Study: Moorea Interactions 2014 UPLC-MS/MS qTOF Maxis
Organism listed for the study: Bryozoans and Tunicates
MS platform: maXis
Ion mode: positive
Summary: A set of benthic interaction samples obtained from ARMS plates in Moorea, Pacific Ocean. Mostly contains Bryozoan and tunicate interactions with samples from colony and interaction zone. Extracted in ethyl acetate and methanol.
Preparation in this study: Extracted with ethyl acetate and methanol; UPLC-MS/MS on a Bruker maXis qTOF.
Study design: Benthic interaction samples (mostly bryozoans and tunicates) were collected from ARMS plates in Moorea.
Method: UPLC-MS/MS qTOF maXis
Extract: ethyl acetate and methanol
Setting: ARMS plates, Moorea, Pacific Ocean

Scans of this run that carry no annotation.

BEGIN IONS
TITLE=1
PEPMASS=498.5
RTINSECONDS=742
90.9 13
91.5 10
148.9 14
158.8 13
158.8 91
159.8 15
162.8 13
203.6 11
206.9 12
226.8 100
229.9 10
230.1 10
250.9 10
276.9 11
295.9 10
397.0 10
431.0 15
466.9 11
END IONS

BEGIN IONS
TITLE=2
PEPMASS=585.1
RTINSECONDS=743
103.3 17
106.9 17
169.9 15
196.7 15
226.8 50
242.7 17
247.0 16
311.0 22
312.0 19
372.9 16
375.1 15
391.0 17
424.4 15
527.0 15
570.0 16
582.3 22
583.0 66
585.1 100
END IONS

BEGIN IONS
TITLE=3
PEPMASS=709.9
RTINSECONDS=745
114.5 62
115.0 63
120.9 63
158.8 95
163.9 100
194.9 77
204.9 68
226.8 92
227.8 80
294.7 70
362.6 66
409.3 62
455.9 71
577.0 65
607.9 80
631.2 66
662.9 85
666.9 78
END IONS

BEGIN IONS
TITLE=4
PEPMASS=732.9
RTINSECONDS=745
68.5 56
158.8 39
163.9 57
183.9 42
184.9 42
192.9 37
210.9 37
226.8 42
243.7 43
271.6 45
362.6 68
430.5 40
634.9 52
666.9 40
730.0 42
730.9 55
732.8 54
732.9 100
END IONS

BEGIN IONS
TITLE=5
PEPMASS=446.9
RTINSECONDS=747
90.9 13
158.8 18
226.3 17
230.9 12
241.8 13
243.7 19
249.9 17
287.9 12
344.9 13
361.0 17
375.0 12
381.0 14
385.0 12
386.9 14
427.4 18
444.9 17
445.0 23
446.9 100
END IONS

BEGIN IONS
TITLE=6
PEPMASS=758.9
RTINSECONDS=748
158.8 55
183.9 74
216.7 39
216.9 35
230.7 35
346.9 39
430.6 39
432.9 36
531.0 38
566.9 34
599.0 37
703.9 34
739.5 39
755.5 44
755.9 43
756.8 33
757.0 47
758.9 100
END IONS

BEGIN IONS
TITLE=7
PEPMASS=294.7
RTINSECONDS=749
55.7 39
59.6 42
67.9 40
90.9 66
147.7 33
156.8 32
158.8 47
158.8 77
176.8 30
204.9 30
206.0 34
226.8 100
228.7 26
232.9 29
283.8 35
292.9 43
292.9 34
293.0 38
END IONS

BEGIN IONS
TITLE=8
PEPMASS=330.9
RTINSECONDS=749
117.6 33
132.1 23
148.9 33
174.5 4
204.9 33
240.1 44
242.5 28
247.8 24
251.0 31
328.9 33
330.9 100
END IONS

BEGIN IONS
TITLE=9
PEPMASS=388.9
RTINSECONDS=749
49.8 23
124.9 21
162.9 29
184.8 26
230.9 28
240.9 21
297.1 26
312.9 24
318.7 23
318.9 26
332.9 23
340.9 21
344.9 25
368.5 31
371.0 23
382.4 21
386.9 21
388.9 100
END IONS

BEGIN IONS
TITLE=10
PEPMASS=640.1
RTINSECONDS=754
45.4 26
129.9 27
134.9 30
226.8 66
227.8 27
251.0 35
309.8 28
311.1 30
349.0 27
356.1 56
370.9 27
436.9 27
583.1 30
637.0 51
637.1 34
638.1 54
640.0 35
640.2 100
END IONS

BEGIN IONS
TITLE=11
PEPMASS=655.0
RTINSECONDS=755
60.6 15
158.8 16
159.1 17
179.9 15
260.0 17
264.1 17
283.8 15
288.9 18
300.1 18
334.9 20
353.6 19
354.1 16
379.6 15
584.9 15
619.9 20
653.1 43
655.0 17
655.1 100
END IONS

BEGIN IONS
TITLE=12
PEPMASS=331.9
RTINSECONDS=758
131.4 71
132.1 100
132.6 66
225.0 59
241.1 59
275.0 66
330.0 83
330.3 78
331.9 20
332.0 93
END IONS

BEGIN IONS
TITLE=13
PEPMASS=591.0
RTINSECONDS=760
122.0 11
152.9 10
158.9 12
201.9 10
226.8 14
262.1 12
312.1 9
352.7 9
354.9 9
362.0 10
433.0 9
547.0 9
587.0 11
588.2 9
589.0 9
591.0 15
591.0 9
591.1 100
END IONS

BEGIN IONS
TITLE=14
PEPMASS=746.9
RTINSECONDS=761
134.9 40
145.9 37
163.9 92
164.1 37
183.9 74
205.6 42
251.0 39
450.6 46
591.1 56
599.5 43
603.0 73
676.1 40
701.0 92
702.0 66
744.0 100
745.0 48
745.1 42
747.1 71
END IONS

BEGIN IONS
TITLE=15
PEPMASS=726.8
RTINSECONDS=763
158.9 12
197.9 6
226.8 18
326.2 7
339.1 6
395.1 11
407.8 7
413.0 6
545.1 6
591.1 100
592.1 25
594.5 6
611.6 7
657.1 6
685.0 22
686.0 22
688.0 6
727.1 16
END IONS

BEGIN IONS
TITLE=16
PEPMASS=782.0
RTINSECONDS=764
46.1 16
122.0 16
130.1 18
180.9 26
181.0 20
184.0 62
206.9 18
226.8 39
252.9 100
253.9 34
255.0 17
264.9 17
270.9 17
405.0 17
522.2 20
566.5 16
779.2 18
782.1 21
END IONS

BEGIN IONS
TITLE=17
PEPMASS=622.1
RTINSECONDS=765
123.0 20
195.0 15
204.7 17
216.8 51
286.0 18
311.1 48
321.0 20
322.0 15
338.1 73
432.1 19
545.0 15
567.5 16
577.2 19
619.0 18
619.8 21
620.0 22
620.1 16
622.2 100
END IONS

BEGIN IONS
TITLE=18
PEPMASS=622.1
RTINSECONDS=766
103.9 18
151.0 16
216.8 28
226.8 24
289.0 16
311.1 38
311.1 19
312.1 27
338.1 32
339.1 28
619.0 23
619.0 23
619.1 23
620.1 16
620.1 20
622.0 17
622.2 100
622.2 21
END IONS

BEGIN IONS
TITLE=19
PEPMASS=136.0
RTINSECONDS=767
50.8 40
51.5 30
93.4 5
94.0 15
106.0 15
106.7 16
107.4 45
108.2 38
120.0 43
120.0 35
121.0 100
122.0 28
123.9 5
END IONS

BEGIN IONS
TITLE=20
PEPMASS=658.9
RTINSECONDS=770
158.9 14
191.0 14
226.8 14
258.3 15
302.0 13
349.1 16
362.7 18
500.0 15
591.1 100
592.1 50
593.1 31
655.1 27
656.2 22
657.0 48
657.1 23
657.1 44
658.6 14
659.3 15
END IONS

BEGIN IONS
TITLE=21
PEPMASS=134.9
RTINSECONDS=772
55.5 43
65.0 47
90.0 50
104.0 34
106.0 90
107.0 30
120.0 46
121.0 100
END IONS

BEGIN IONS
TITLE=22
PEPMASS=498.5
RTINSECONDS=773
90.9 7
156.8 7
158.8 100
159.9 6
166.7 7
171.4 8
226.8 41
227.8 6
228.8 5
294.7 6
341.0 7
346.5 7
359.9 6
403.1 6
457.0 6
494.9 6
496.0 5
496.5 6
END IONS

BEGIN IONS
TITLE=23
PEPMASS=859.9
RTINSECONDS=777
65.7 24
83.3 29
125.0 30
158.8 38
226.8 88
227.8 28
234.9 26
268.7 24
430.6 69
479.9 24
566.4 32
704.3 25
726.6 27
787.9 56
788.9 43
790.0 34
832.4 28
860.0 100
END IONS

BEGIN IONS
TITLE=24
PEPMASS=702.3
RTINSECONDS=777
158.8 14
226.8 100
227.8 8
294.7 13
362.6 28
430.5 12
699.0 6
END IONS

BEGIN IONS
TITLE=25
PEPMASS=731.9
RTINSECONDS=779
58.6 47
123.9 46
134.9 52
158.8 83
161.6 52
168.8 44
183.9 96
183.9 50
226.8 51
265.7 47
322.8 45
361.0 54
362.6 100
626.1 46
727.7 47
729.9 46
730.1 54
731.9 51
END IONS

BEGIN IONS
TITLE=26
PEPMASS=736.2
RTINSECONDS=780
183.9 30
190.9 29
198.4 30
226.8 100
227.7 29
294.7 34
360.6 32
362.6 48
366.0 29
430.5 44
464.8 38
498.5 47
585.0 33
635.3 30
732.9 54
733.0 30
733.9 37
735.9 33
END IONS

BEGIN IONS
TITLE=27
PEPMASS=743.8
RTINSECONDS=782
163.9 67
183.9 42
226.8 100
385.9 28
436.8 25
603.0 25
675.0 28
695.7 23
700.8 30
701.9 61
702.9 45
739.0 25
739.9 32
740.0 24
741.0 26
741.0 33
743.8 51
743.9 29
END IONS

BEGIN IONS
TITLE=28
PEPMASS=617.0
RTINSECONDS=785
106.4 17
203.0 17
216.7 14
226.8 28
342.9 14
386.9 14
412.9 14
477.9 14
515.9 16
517.0 14
546.8 14
613.0 15
613.8 14
614.0 20
615.0 14
615.0 15
616.9 15
617.0 100
END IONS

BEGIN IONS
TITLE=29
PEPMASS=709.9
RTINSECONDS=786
57.8 29
158.8 36
163.9 43
183.9 100
226.8 59
361.0 29
362.3 36
430.5 32
453.1 33
543.0 28
546.9 30
569.0 42
643.0 36
644.0 46
666.9 77
667.9 28
707.0 29
709.9 50
END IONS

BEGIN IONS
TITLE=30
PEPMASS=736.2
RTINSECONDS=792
183.9 71
226.8 38
294.7 18
359.0 100
359.9 44
362.6 17
378.0 57
379.0 13
430.5 14
462.7 13
481.9 19
498.5 12
502.4 14
566.4 24
595.0 31
731.9 17
733.9 24
735.9 21
END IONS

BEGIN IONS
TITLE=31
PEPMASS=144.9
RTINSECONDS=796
103.5 37
103.9 26
104.4 13
104.6 15
105.9 25
121.8 100
123.8 40
131.8 34
END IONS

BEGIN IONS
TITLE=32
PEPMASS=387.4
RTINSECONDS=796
83.1 19
96.8 18
158.8 22
158.9 17
175.9 22
214.7 58
232.7 59
242.7 19
250.7 19
258.9 17
264.2 17
317.6 17
339.9 18
340.8 100
341.8 20
342.8 39
355.0 18
384.9 22
END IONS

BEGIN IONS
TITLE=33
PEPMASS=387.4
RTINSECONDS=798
110.0 20
173.0 21
176.9 21
178.4 23
183.9 22
214.7 45
281.4 21
291.6 23
307.6 22
317.8 22
320.5 21
324.0 21
324.9 32
340.8 100
341.8 69
347.3 21
361.8 22
375.2 22
END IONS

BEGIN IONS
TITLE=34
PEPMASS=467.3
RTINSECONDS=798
253.4 50
255.2 50
304.9 56
306.1 71
311.3 84
332.9 52
343.9 55
366.8 69
371.1 58
394.0 57
394.5 65
407.3 53
410.3 50
412.8 50
426.9 57
429.9 54
463.8 51
467.3 100
END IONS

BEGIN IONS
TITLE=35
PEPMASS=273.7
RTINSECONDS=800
65.4 38
68.7 32
134.8 34
140.8 42
142.9 28
149.8 35
158.8 100
163.8 33
166.8 28
174.7 48
176.8 62
179.7 37
194.7 28
194.8 30
196.8 28
218.7 29
228.7 35
236.7 29
END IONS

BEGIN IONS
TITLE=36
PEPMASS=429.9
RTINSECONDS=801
214.7 30
239.8 26
251.9 48
260.9 74
262.4 28
268.4 29
340.9 29
392.4 29
399.9 36
400.4 41
408.9 100
409.4 57
409.5 26
409.9 33
410.9 41
420.9 34
421.4 29
429.9 42
END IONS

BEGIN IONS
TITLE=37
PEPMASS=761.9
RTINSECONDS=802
97.4 8
110.3 6
120.2 7
121.0 6
124.0 7
137.9 7
179.5 6
183.9 100
184.9 12
203.9 7
251.2 6
339.9 7
369.8 6
449.8 6
576.9 15
577.9 10
714.7 13
758.7 8
END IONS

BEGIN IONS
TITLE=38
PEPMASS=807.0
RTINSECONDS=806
45.8 13
57.6 15
133.1 16
177.3 18
181.1 12
183.9 100
184.9 15
234.9 14
379.0 12
413.8 15
420.8 12
449.8 12
576.9 14
645.0 18
651.0 12
731.8 11
769.8 13
806.8 12
END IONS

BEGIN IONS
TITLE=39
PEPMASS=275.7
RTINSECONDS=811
60.0 19
114.6 22
134.8 22
168.8 20
174.8 20
182.8 19
191.8 18
194.7 19
198.7 41
200.7 23
201.7 20
216.7 45
217.7 24
228.2 18
234.7 100
235.7 18
238.7 21
252.7 18
END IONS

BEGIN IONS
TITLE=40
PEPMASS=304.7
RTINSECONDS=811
193.8 46
194.9 47
225.7 45
231.7 53
244.7 48
246.2 47
247.8 54
261.7 100
261.8 47
263.7 52
264.8 57
273.6 52
274.7 70
278.7 49
282.6 61
285.7 48
298.6 56
304.9 52
END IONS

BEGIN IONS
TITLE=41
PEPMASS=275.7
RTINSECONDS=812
99.1 16
100.9 17
138.9 14
158.8 31
159.8 15
168.8 18
177.3 15
184.9 22
185.7 15
186.8 19
200.7 21
201.7 16
208.7 17
216.7 45
234.7 100
235.7 14
236.7 21
252.7 26
END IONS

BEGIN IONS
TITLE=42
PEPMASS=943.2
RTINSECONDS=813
150.6 48
185.7 11
203.9 56
276.8 24
339.0 39
587.0 31
704.0 43
769.4 46
775.9 29
779.8 20
787.4 34
796.3 36
812.3 44
814.8 47
827.3 31
828.3 51
869.8 33
943.1 100
END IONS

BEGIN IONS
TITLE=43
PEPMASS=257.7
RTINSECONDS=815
70.9 30
89.3 26
112.0 24
125.0 40
129.9 28
143.4 27
146.5 37
160.5 35
192.9 28
196.8 31
198.8 100
200.8 48
212.7 31
216.7 30
234.7 56
236.7 38
241.2 26
252.7 56
END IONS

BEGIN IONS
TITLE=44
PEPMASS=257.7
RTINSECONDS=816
93.6 50
101.5 35
124.0 43
127.9 33
133.5 37
152.9 46
166.7 39
178.8 37
183.3 47
198.7 62
206.8 41
208.6 50
208.8 34
210.7 37
216.8 99
234.7 92
236.7 100
252.7 41
END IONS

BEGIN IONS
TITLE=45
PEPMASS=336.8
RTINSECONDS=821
139.5 61
163.8 47
201.6 43
202.7 51
242.7 45
252.7 43
258.7 64
268.2 59
276.7 68
277.7 77
278.7 52
286.7 50
287.1 46
290.1 44
294.7 100
296.7 50
300.0 52
313.7 43
END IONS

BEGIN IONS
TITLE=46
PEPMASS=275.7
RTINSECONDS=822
63.4 15
113.5 17
142.8 16
152.8 17
155.8 17
165.8 17
170.8 15
183.7 23
186.8 25
198.8 20
199.8 18
200.7 24
216.8 46
217.0 15
218.7 26
234.7 100
240.7 15
252.7 15
END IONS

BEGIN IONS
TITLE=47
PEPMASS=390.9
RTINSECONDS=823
148.9 100
215.8 39
244.7 57
272.7 44
276.9 42
287.2 43
288.1 37
288.7 49
299.6 48
300.7 50
306.9 77
307.6 44
309.6 40
323.6 53
324.8 33
331.6 35
340.1 39
359.0 36
END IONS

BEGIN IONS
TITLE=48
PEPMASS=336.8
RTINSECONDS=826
109.0 30
114.9 31
139.1 35
210.7 38
223.7 37
242.7 31
248.6 40
250.7 39
254.6 43
258.6 56
275.6 31
276.6 38
277.6 34
288.1 31
294.6 100
296.1 34
296.6 38
314.6 33
END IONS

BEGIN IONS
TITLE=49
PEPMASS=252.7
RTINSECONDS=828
118.8 29
132.9 26
137.9 26
138.8 30
138.9 29
152.8 30
159.8 28
164.8 32
176.7 31
176.7 33
177.7 30
183.7 26
194.3 37
198.7 100
216.7 52
218.6 38
234.7 49
240.2 36
END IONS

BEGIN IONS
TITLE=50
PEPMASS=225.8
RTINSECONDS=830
46.3 32
50.1 48
91.8 32
97.9 48
98.9 36
120.8 43
122.8 31
124.9 32
128.8 33
138.8 100
140.7 32
140.8 38
154.8 34
156.3 36
166.8 36
173.8 40
174.8 93
197.2 34
END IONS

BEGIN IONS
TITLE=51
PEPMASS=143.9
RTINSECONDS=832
77.7 31
93.7 39
103.9 45
116.8 95
120.8 46
121.9 45
122.7 22
124.8 52
131.5 23
134.8 100
138.8 34
138.9 46
140.8 42
END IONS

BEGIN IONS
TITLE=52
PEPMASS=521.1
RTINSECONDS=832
235.4 50
332.6 44
386.1 87
395.1 100
410.4 49
421.5 45
425.5 54
427.4 59
443.1 54
445.7 47
448.4 50
451.0 52
451.5 46
475.4 50
482.0 57
498.0 69
498.1 56
498.4 53
END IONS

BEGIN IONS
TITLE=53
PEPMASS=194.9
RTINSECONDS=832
65.1 36
97.9 33
119.6 39
126.8 39
129.3 36
133.0 40
134.4 32
134.8 45
134.9 36
138.8 50
141.9 47
143.8 47
156.4 33
156.4 46
156.8 75
170.8 34
174.8 100
192.7 39
END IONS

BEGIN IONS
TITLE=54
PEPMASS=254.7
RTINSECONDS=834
98.9 30
123.5 29
138.8 27
168.7 31
185.7 31
195.7 28
198.7 95
201.7 34
203.7 34
205.7 29
216.7 34
223.7 34
230.7 27
234.7 100
235.7 34
241.2 36
252.7 29
254.7 29
END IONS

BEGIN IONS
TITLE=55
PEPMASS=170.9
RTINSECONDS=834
96.8 38
110.9 30
116.8 44
122.9 32
128.9 13
133.8 56
134.8 100
140.8 24
142.5 20
146.3 59
152.8 81
154.7 25
154.8 13
165.3 49
END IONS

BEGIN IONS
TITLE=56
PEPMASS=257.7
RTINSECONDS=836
70.9 34
112.0 31
113.8 38
134.8 40
136.8 43
156.8 39
166.9 37
172.8 33
182.2 32
184.8 34
192.8 32
198.7 67
200.7 33
209.7 34
216.2 32
216.7 86
234.7 100
236.7 86
END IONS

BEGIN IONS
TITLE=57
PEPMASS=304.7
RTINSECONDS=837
175.3 41
185.7 61
187.8 52
206.7 60
208.7 41
209.6 47
215.7 54
225.2 52
227.6 100
230.7 58
231.7 58
245.6 54
247.6 42
258.6 42
263.6 79
264.6 50
286.6 48
291.6 55
END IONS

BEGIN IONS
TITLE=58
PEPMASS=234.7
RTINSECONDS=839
66.7 24
97.9 22
113.8 21
122.8 21
138.7 25
161.8 23
164.2 31
168.8 48
174.3 26
174.7 27
180.7 28
184.8 21
185.7 24
198.7 20
199.7 22
203.7 22
216.7 20
234.7 100
END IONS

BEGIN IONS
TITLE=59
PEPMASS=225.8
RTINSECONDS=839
101.8 34
104.3 32
120.8 28
126.8 29
138.8 49
139.8 27
147.8 29
151.7 27
156.6 33
156.8 100
162.7 30
166.8 51
170.3 29
174.8 30
175.8 33
184.8 57
189.7 29
191.7 30
END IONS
